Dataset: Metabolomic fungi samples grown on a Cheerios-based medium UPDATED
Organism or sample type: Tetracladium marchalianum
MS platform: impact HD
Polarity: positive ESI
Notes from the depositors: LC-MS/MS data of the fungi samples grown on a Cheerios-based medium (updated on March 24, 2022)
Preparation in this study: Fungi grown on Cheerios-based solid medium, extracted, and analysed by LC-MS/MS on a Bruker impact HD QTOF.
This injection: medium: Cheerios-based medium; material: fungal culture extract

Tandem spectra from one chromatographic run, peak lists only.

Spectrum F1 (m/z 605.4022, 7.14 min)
other peaks [up to 15%]: 123.041; 137.057; 179.069; 181.083; 197.081; 207.066; 226.079; 433.257; 491.317; 493.276; 494.279; 546.384
main peaks [over 15%]: 225.076; 490.314; 545.382; 602.440; 603.443; 605.405

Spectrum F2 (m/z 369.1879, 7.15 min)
other peaks [up to 15%]: 121.062; 123.042; 177.086; 179.069; 181.083; 183.065; 199.968; 209.078; 223.096; 237.110; 255.119; 279.154; 286.303; 366.375; 367.377; 369.185
main peaks [over 15%]: 284.295; 285.300

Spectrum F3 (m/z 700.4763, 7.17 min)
other peaks [up to 15%]: 123.041; 209.078; 246.150; 255.120; 256.132; 274.144; 292.154; 302.138; 321.153; 416.206; 528.328; 529.337; 588.352; 589.353; 640.455; 641.460
main peaks [over 15%]: 320.150; 700.477

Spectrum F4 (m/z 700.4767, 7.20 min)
other peaks [up to 15%]: 209.077; 228.138; 246.147; 256.133; 274.144; 292.154; 302.137; 320.150; 321.151; 416.205; 445.254; 528.329; 529.332; 588.350; 589.351; 641.458
main peaks [over 15%]: 640.456; 700.477

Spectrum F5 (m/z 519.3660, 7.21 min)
other peaks [up to 15%]: 122.095; 123.042; 165.090; 181.084; 195.098; 197.078; 205.086; 255.120; 279.123; 295.116; 408.242; 459.422; 516.444; 517.300; 517.372; 517.462
main peaks [over 15%]: 407.242; 519.366

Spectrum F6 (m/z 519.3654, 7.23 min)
other peaks [up to 15%]: 111.081; 123.042; 137.057; 181.083; 195.100; 197.078; 209.076; 237.109; 255.121; 277.145; 407.242; 408.243; 459.416; 516.453; 517.278; 517.459
main peaks [over 15%]: 517.382; 519.367

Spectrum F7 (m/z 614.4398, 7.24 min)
other peaks [up to 15%]: 123.041; 137.057; 181.083; 195.100; 197.075; 209.078; 211.093; 237.110; 253.104; 253.142; 255.119; 311.145; 313.161; 329.158; 390.190; 503.318
main peaks [over 15%]: 502.315; 614.440

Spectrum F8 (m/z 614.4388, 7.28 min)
main peaks [over 15%]: 123.041; 137.057; 181.083; 193.082; 195.099; 197.077; 209.079; 237.109; 251.127; 255.118; 277.142; 295.151; 309.167; 311.149; 313.164; 325.166; 329.159; 614.439

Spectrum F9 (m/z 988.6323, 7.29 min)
other peaks [up to 15%]: 137.058; 181.084; 931.556; 932.569; 933.567; 985.633
main peaks [over 15%]: 986.616; 988.632

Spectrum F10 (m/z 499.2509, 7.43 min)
main peaks [over 15%]: 121.062; 123.042; 137.058; 163.073; 179.069; 179.104; 181.083; 183.062; 193.082; 195.098; 197.079; 209.079; 221.115; 235.132; 237.108; 255.121; 295.153; 497.418

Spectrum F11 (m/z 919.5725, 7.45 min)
other peaks [up to 15%]: 123.041; 195.098; 197.078; 471.221; 863.511; 864.515; 915.605; 916.601; 916.631; 917.611
main peaks [over 15%]: 919.572

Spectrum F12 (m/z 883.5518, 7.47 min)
other peaks [up to 15%]: 123.040; 137.058; 181.082; 195.102; 209.078; 223.094; 237.108; 251.122; 255.118; 329.159; 459.218; 473.233; 483.244; 499.252; 827.487; 881.433; 881.537
main peaks [over 15%]: 883.552
